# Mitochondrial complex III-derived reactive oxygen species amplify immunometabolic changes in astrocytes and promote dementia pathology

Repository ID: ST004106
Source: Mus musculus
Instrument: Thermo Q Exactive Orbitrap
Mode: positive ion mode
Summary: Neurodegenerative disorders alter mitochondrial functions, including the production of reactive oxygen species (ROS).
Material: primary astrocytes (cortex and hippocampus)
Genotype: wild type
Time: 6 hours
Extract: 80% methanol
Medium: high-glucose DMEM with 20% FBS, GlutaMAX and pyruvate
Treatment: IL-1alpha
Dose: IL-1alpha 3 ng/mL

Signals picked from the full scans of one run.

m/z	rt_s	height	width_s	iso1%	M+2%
410.347	111	6.5e4	8	-	-
765.559	111	6.0e4	12	-	-
726.505	111	5.9e4	11	-	-
90.064	111	5.7e4	8	-	-
84.731	111	5.0e4	6	-	-
415.211	112	3.9e5	16	33	-
729.589	112	3.2e5	14	50	-
813.681	112	2.9e5	14	48	-
840.572	112	2.7e5	16	-	-
689.558	112	1.9e5	16	-	-
876.557	112	1.3e5	12	42	-
394.352	112	1.3e5	17	-	-
818.637	112	1.1e5	16	64	-
762.528	112	1.0e5	12	-	-
781.590	112	1.0e5	13	-	-
785.648	112	8.7e4	16	-	-
868.649	112	8.1e4	17	-	-
389.111	112	7.8e4	16	-	-
680.521	112	6.2e4	13	-	-
228.232	112	5.7e4	25	-	-
486.305	112	5.1e4	12	-	-
454.373	112	4.8e4	11	-	-
285.133	114	1.9e5	16	-	-
445.245	114	1.3e5	17	-	-
810.524	114	8.9e4	12	-	-
172.133	114	6.9e4	33	-	-
834.527	114	6.7e4	19	-	-
323.185	114	6.0e4	14	-	-
430.280	114	6.0e4	17	-	-
678.476	114	4.7e4	12	-	-
244.190	114	4.5e4	18	-	-
341.195	115	4.1e5	16	22	-
267.122	115	2.5e5	13	-	-
387.192	115	2.0e5	14	-	-
356.261	115	2.0e5	17	28	-
115.123	115	1.2e5	45	-	-
78.173	115	1.0e5	13	-	-
326.305	115	8.3e4	16	-	-
566.302	115	8.2e4	17	-	-
243.182	115	7.1e4	13	-	-
759.634	115	6.9e4	19	-	-
358.277	115	6.8e4	13	-	-
371.351	115	6.6e4	12	-	-
679.509	115	4.8e4	13	-	-
328.320	115	4.4e4	11	-	-
78.172	115	4.1e4	11	-	-
330.245	116	3.2e5	16	23	-
397.258	116	3.2e5	14	27	-
675.542	116	2.2e5	16	45	-
384.295	116	2.1e5	14	-	-
486.345	116	1.4e5	18	31	-
442.337	116	1.1e5	14	-	-
213.148	116	1.0e5	11	-	-
367.268	116	7.0e4	11	-	-
788.546	116	6.9e4	13	-	-
419.240	116	5.4e4	18	-	-
812.672	116	4.6e4	8	-	-
78.285	116	4.4e4	8	-	-
209.153	116	3.9e4	14	-	-
763.532	116	3.8e4	7	-	-
118.065	116	3.8e4	21	-	-
143.081	116	3.7e4	11	-	-
690.564	117	9.5e4	11	-	-
558.318	117	8.2e4	16	-	-
358.222	117	6.3e4	23	-	-
148.097	117	5.7e4	75	-	-
440.281	117	4.0e4	13	-	-
259.190	117	3.7e4	83	-	-
309.159	118	1.8e5	11	23	-
230.175	118	1.1e5	11	-	-
536.406	118	4.8e4	13	-	-
310.230	118	4.8e4	11	-	-
255.195	118	4.1e4	12	-	-
181.122	118	4.1e4	8	-	-
367.212	118	4.0e4	8	-	-
185.291	118	3.7e4	11	-	-
288.253	120	2.8e5	16	20	-
725.556	120	1.0e5	17	39	-
258.242	120	7.4e4	14	-	-
195.138	120	6.0e4	13	-	-
211.133	120	4.7e4	15	-	-
316.230	120	3.9e4	7	-	-
239.164	120	3.6e4	7	-	-
149.071	120	3.6e4	14	-	-
191.164	120	3.5e4	6	-	-
326.253	121	2.3e5	11	-	-
172.169	121	1.7e5	13	-	-
297.084	121	9.7e4	11	-	-
507.363	121	7.0e4	20	-	-
556.303	121	6.6e4	19	-	-
269.099	121	6.6e4	21	-	-
291.179	121	5.3e4	10	-	-
246.170	121	4.6e4	10	-	-
572.334	121	4.6e4	18	-	-
534.348	121	4.1e4	11	-	-
392.185	121	3.6e4	7	-	-
192.138	121	3.2e4	10	-	-
309.226	122	3.6e5	12	-	-
285.094	122	7.8e4	17	-	-
466.175	122	7.3e4	16	-	-
228.195	122	6.9e4	26	-	-
123.080	122	6.6e4	17	-	-
244.227	122	6.3e4	24	-	-
490.321	122	5.0e4	13	-	-
155.106	122	4.8e4	23	-	-
452.373	122	4.1e4	18	-	-
551.390	122	3.2e4	13	-	-
530.287	123	1.8e5	22	29	-
288.289	123	1.6e5	27	-	-
199.180	123	1.4e5	33	-	-
207.159	123	1.2e5	11	-	-
379.248	123	8.9e4	16	-	-
696.437	123	8.7e4	18	-	-
295.226	123	7.8e4	15	-	-
313.237	123	6.5e4	15	-	-
371.290	123	5.6e4	9	-	-
401.262	123	4.5e4	16	-	-
574.384	123	3.4e4	8	-	-
158.081	123	3.1e4	5	-	-
506.360	124	2.1e5	24	-	-
652.410	124	2.0e5	18	32	-
449.346	124	1.2e5	17	-	-
330.263	124	1.0e5	15	-	-
357.235	124	6.7e4	17	-	-
454.388	124	6.5e4	22	-	-
143.118	124	6.1e4	28	-	-
332.069	124	5.7e4	7	-	-
197.153	124	4.8e4	11	-	-
359.163	124	4.8e4	13	-	-
740.462	124	3.6e4	13	-	-
141.091	124	3.5e4	6	-	-
440.373	124	3.3e4	11	-	-
608.384	126	2.9e5	16	29	-
550.386	126	1.3e5	21	-	-
509.379	126	1.1e5	24	-	-
554.287	126	8.8e4	24	-	-
436.355	126	6.2e4	23	-	-
508.303	126	6.1e4	21	-	-
495.363	126	5.7e4	21	-	-
538.386	126	5.2e4	25	-	-
548.371	126	4.6e4	18	-	-
552.401	126	3.6e4	18	-	-
363.219	126	3.5e4	9	-	-
123.117	126	3.5e4	6	-	-
570.354	127	2.3e5	20	37	-
572.370	127	1.8e5	21	39	-
218.154	127	8.0e4	12	-	-
230.211	127	6.9e4	15	-	-
273.167	127	5.0e4	7	-	-
474.357	127	4.9e4	13	-	-
191.128	127	4.2e4	10	-	-
144.138	127	3.1e4	45	-	-
428.374	128	2.9e5	22	29	-
568.339	128	1.9e5	20	38	-
170.129	128	1.1e5	31	-	-
450.358	128	1.0e5	20	-	-
272.221	128	9.9e4	13	-	-
297.242	128	5.8e4	23	-	-
536.370	128	4.4e4	22	-	-
125.107	128	4.2e4	83	-	-
562.326	128	3.7e4	14	-	-
183.101	128	3.7e4	10	-	-
508.376	129	3.5e5	23	-	-
424.341	129	2.6e5	21	-	-
494.360	129	1.7e5	26	-	-
446.326	129	1.1e5	18	-	-
414.357	129	7.8e4	18	-	-
127.112	129	6.1e4	19	-	-
285.206	129	5.7e4	12	-	-
237.169	129	5.6e4	10	-	-
267.195	129	5.3e4	14	-	-
315.252	129	5.1e4	11	-	-
204.138	129	4.9e4	10	-	-
234.148	129	3.7e4	12	-	-
202.122	129	3.2e4	35	-	-
216.195	131	1.1e5	10	-	-
302.232	131	7.3e4	14	-	-
115.075	131	4.3e4	25	-	-
532.338	131	4.0e4	19	-	-
342.227	131	3.7e4	17	-	-
508.339	132	1.6e5	21	-	-
434.339	132	1.6e5	20	27	-
412.341	132	1.2e5	17	-	-
422.326	132	7.0e4	20	-	-
318.300	132	6.1e4	21	-	-
566.321	132	5.3e4	17	-	-
436.253	132	4.4e4	10	-	-
368.352	132	4.3e4	20	-	-
158.117	132	3.1e4	31	-	-
528.308	133	9.4e4	21	34	-
530.323	133	8.7e4	25	30	-
467.332	133	7.6e4	21	-	-
290.268	133	7.3e4	21	-	-
425.345	133	7.2e4	20	-	-
337.234	133	4.1e4	14	-	-
279.231	133	3.6e4	10	-	-
371.325	133	3.5e4	15	-	-
526.292	134	1.8e5	21	41	-
464.313	134	1.7e5	23	-	-
272.258	134	5.9e4	47	-	-
